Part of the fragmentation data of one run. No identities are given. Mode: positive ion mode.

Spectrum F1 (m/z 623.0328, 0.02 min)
strong (>30%): 477.989 540.006 558.017 623.033
medium (5-30%): 125.992 269.935 287.948 289.943 290.926 329.959 331.952 333.951 351.958 353.953 373.962 393.970 395.966 413.974 415.973 455.986 457.984 475.994 478.987 541.008
weak (<5%): 204.973 247.932 291.937 309.951 311.946 349.964 352.944 371.967 391.977 411.980 416.959 559.021

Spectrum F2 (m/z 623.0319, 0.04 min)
strong (>30%): 477.989 540.006 558.019 623.032
medium (5-30%): 289.944 331.952 351.957 353.954 393.969 413.975 415.970 455.989 457.985 475.992 478.982 541.005
weak (<5%): 125.991 269.936 287.947 290.930 291.939 311.947 333.948 349.961 352.945 373.960 395.966 416.958 559.019

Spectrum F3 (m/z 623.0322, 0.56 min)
strong (>30%): 477.989 540.006 558.016 623.032
medium (5-30%): 289.944 331.951 351.959 353.954 393.969 413.976 415.972 455.990 457.984 475.995 478.983 541.009
weak (<5%): 125.990 168.002 204.973 269.938 287.944 288.932 290.927 291.939 329.959 333.945 352.946 354.944 371.971 373.964 414.976 416.960 476.999 559.008

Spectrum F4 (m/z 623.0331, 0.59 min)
strong (>30%): 477.988 540.006 558.019 623.031
medium (5-30%): 289.945 311.949 329.959 331.952 351.960 353.955 393.969 413.978 415.971 455.988 457.985 475.993 541.009
weak (<5%): 125.992 245.937 247.933 269.935 287.950 290.929 291.937 292.921 309.950 333.947 349.961 352.940 371.970 373.966 391.974 478.986 559.018

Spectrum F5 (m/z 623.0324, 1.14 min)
strong (>30%): 477.991 540.006 558.016 623.032
medium (5-30%): 125.991 269.938 289.942 331.955 351.960 393.968 413.976 415.970 455.987 457.983 475.995 541.006
weak (<5%): 274.932 287.947 291.940 311.946 329.954 352.943 353.951 373.960 391.973 395.965 411.978 476.997 478.989 494.006 559.017

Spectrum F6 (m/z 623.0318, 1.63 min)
strong (>30%): 477.989 540.006 558.015 623.031
medium (5-30%): 287.946 289.940 291.938 331.953 351.959 353.956 393.971 395.964 413.977 415.974 455.985 457.982 475.993 478.988 541.004
weak (<5%): 245.939 247.934 269.935 274.933 290.926 329.953 333.948 373.966 477.000 559.024

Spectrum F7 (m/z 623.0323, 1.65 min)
strong (>30%): 477.987 540.006 558.018 623.033
medium (5-30%): 125.992 289.941 331.952 351.957 393.970 413.976 415.973 455.986 457.985 475.995 478.989 541.008 559.019
weak (<5%): 204.973 245.936 247.934 269.938 287.947 290.925 291.940 292.921 311.946 329.956 333.948 349.964 352.945 353.955 373.966 395.967 411.982 416.957 494.003

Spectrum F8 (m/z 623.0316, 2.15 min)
strong (>30%): 477.989 540.005 558.015 623.031
medium (5-30%): 289.944 291.939 331.953 351.959 373.961 393.971 413.978 415.970 455.986 457.984 475.994 478.987 541.005
weak (<5%): 204.974 248.978 269.937 287.947 290.924 329.960 333.949 352.947 353.956 395.963 414.965 416.957 477.003 559.023

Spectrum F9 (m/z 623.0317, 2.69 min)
strong (>30%): 477.991 540.007 558.015 623.031
medium (5-30%): 269.932 287.950 289.942 331.952 351.959 393.971 395.966 413.974 415.971 455.985 457.982 475.992 478.988 541.006
weak (<5%): 125.991 204.975 290.927 291.934 309.950 329.955 333.944 352.944 353.958 373.963 411.981 476.997 559.019

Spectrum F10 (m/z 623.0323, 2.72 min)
strong (>30%): 477.989 540.006 558.017 623.032
medium (5-30%): 287.948 289.942 291.939 329.954 331.951 351.959 353.952 393.969 413.978 415.970 455.986 457.985 475.995 541.008
weak (<5%): 204.970 269.938 290.923 309.946 311.946 333.949 373.961 395.959 478.994 559.019

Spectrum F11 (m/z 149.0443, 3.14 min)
strong (>30%): 133.013
medium (5-30%): 114.968 115.002 116.023 118.059 124.018

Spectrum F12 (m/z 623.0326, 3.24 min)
strong (>30%): 477.990 540.008 558.015 623.029
medium (5-30%): 269.937 289.939 290.928 291.936 331.952 351.960 353.950 373.966 393.971 413.974 415.972 455.986 457.986 475.994 541.008
weak (<5%): 125.990 204.971 245.938 247.933 274.931 287.947 309.945 333.949 352.946 395.964 411.988 414.960 476.992 478.987 559.017

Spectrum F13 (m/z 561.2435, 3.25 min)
strong (>30%): 220.132 237.160 385.207
medium (5-30%): 141.017 149.058 150.049 150.068 203.045 221.134 238.164 385.155 386.188 386.218 387.238
weak (<5%): 143.112 149.035 159.059 187.099 220.078 228.914 239.166 242.003 315.022 385.099 387.206

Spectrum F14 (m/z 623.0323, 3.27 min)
strong (>30%): 477.989 540.006 558.017 623.030
medium (5-30%): 289.946 290.928 331.952 351.959 353.956 393.969 413.978 415.969 455.986 457.979 475.993 541.010
weak (<5%): 125.993 247.935 248.981 269.939 287.949 291.936 349.963 354.942 373.964 391.973 395.969 456.985 478.974

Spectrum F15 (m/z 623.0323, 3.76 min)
strong (>30%): 477.988 540.006 558.019 623.033
medium (5-30%): 125.990 269.938 287.947 289.941 290.928 331.954 351.961 353.951 393.968 395.968 413.978 415.971 455.989 457.986 475.993 478.987 541.011 559.022
weak (<5%): 204.976 291.939 309.951 311.953 329.959 333.946 373.967 391.970 411.981 414.963

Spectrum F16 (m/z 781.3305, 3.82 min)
strong (>30%): 138.052 168.064 184.073 186.075 204.085
medium (5-30%): 126.053 139.055 144.061 146.966 169.068 184.004 185.080 187.083 204.030 205.088 458.112 465.225 506.314 724.272

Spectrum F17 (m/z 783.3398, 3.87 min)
strong (>30%): 138.055 184.071 186.076 204.086
medium (5-30%): 126.054 139.056 144.065 168.064 205.086 464.279
weak (<5%): 126.022 161.131 186.040 187.078 215.178 262.116 264.122 356.187 368.186 465.285 570.253

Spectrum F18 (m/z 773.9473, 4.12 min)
strong (>30%): 462.266 480.277
medium (5-30%): 337.251 463.269 464.268 481.279 498.287 499.291 516.298
weak (<5%): 319.240 338.254 482.279 500.289 517.302

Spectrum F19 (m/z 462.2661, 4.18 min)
strong (>30%): 126.022 159.113 199.146 208.065 209.131 211.145 213.161 227.142 227.180 319.246 337.250 338.258 462.260
medium (5-30%): 105.070 107.088 131.083 133.100 145.099 147.117 157.104 171.118 183.120 185.093 185.134 197.134 201.130 201.161 210.139 215.176 223.146 225.162 228.144 229.159 241.159 241.194 295.241

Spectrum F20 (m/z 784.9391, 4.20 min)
strong (>30%): 184.073 462.266 480.276 538.280 539.284
medium (5-30%): 337.251 395.253 413.266 463.269 464.270 481.278 498.287 499.288 502.258 516.299 520.268 521.276 540.289
weak (<5%): 319.240 338.249 414.267 465.272 482.272 484.244 503.255 517.301 522.273 538.173 541.286 782.578

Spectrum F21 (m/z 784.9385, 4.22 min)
strong (>30%): 184.073 462.266 463.268 480.276 538.282
medium (5-30%): 337.250 413.262 464.268 481.277 498.286 499.289 502.258 516.301 520.271 521.276 539.283 540.281
weak (<5%): 185.078 319.241 338.256 395.257 482.272 484.248 500.293 503.261 522.280 541.284

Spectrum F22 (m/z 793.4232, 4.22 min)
strong (>30%): 462.266 480.277
medium (5-30%): 337.250 338.257 463.267 464.267 481.284 498.288 500.217 516.302 520.270 538.221 538.281 539.275 554.247
weak (<5%): 319.243 413.266 482.278 498.226 499.288 500.293 501.220 502.213 517.300 518.223 521.277 555.258 560.269

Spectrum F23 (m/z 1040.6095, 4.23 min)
strong (>30%): 462.267 480.278 498.288 499.290 516.299 538.282 1031.596 1032.601
medium (5-30%): 337.252 463.270 464.262 481.281 482.283 500.287 517.298 518.297 520.272 533.320 539.284 540.285 1013.586 1033.610 1034.591
weak (<5%): 465.263 483.272 501.282 519.297 521.275 534.308 1014.597 1015.590 1031.299 1031.397 1033.392 1035.584

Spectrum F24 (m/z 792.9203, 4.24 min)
strong (>30%): 462.266 480.277 538.279
medium (5-30%): 337.253 463.272 464.261 481.283 498.291 499.284 500.213 501.222 516.297 520.269 539.284 554.243
weak (<5%): 227.138 227.179 319.232 338.252 413.271 462.135 464.208 480.174 482.281 500.281 502.258 517.305 518.227 518.300 519.227 521.260 536.237 539.236 540.288 555.253 560.260

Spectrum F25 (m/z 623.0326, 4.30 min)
strong (>30%): 477.991 540.006 558.016 623.032
medium (5-30%): 289.944 331.954 351.961 353.954 393.969 395.969 413.976 415.969 455.987 475.992 478.981 541.008
weak (<5%): 125.991 269.932 287.947 290.927 291.937 309.956 311.948 333.949 349.966 373.966 416.958 457.984 559.020

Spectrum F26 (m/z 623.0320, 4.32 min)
strong (>30%): 477.988 540.006 558.015 623.031
medium (5-30%): 289.942 331.953 351.960 353.952 393.970 413.977 415.973 455.985 457.984 475.993 478.988 541.008
weak (<5%): 245.933 269.934 287.950 290.929 292.925 309.949 311.949 329.957 333.951 349.967 352.943 373.964 395.966 411.977 416.962 456.992 559.021

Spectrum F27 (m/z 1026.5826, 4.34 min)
strong (>30%): 462.266 480.276
medium (5-30%): 337.250 463.266 498.285 516.293
weak (<5%): 319.230 464.275 481.276 499.290

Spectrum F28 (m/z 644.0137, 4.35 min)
strong (>30%): 554.245
medium (5-30%): 462.235 555.235 556.249 572.247 573.253
weak (<5%): 107.087 110.076 111.075 121.103 127.110 138.056 184.072 253.194 287.200 313.149 379.289 397.308 398.309 399.148 433.246 433.319 463.267 536.228 555.725 556.290 573.148 612.243 642.358 644.016

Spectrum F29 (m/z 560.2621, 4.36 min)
strong (>30%): 560.261
medium (5-30%): 293.223 337.250 524.247 525.244 554.259 558.260
weak (<5%): 151.081 175.148 176.152 201.164 203.055 213.141 226.082 227.141 228.121 228.182 241.984 253.173 295.221 319.242 455.151 501.199 505.224 506.224 508.223 520.242 526.209 534.209 540.227 544.265 552.161 554.197 555.259 558.185 558.230

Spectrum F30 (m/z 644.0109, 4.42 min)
strong (>30%): 554.244
medium (5-30%): 119.087 177.168 185.137 253.192 283.198 361.286 379.294 380.294 397.306 398.284 398.319 415.325 462.278 465.268 555.128 555.237 556.245 572.243 591.344 603.233 609.409
weak (<5%): 141.021 184.076 186.134 225.161 323.245 467.267 501.727 509.253 536.237 552.258 554.025 573.280 573.354 604.248

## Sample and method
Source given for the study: animalia
MS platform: maXis
Preparation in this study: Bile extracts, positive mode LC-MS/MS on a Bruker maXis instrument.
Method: positive mode LC-MS/MS, maXis
Material: bile
Dataset: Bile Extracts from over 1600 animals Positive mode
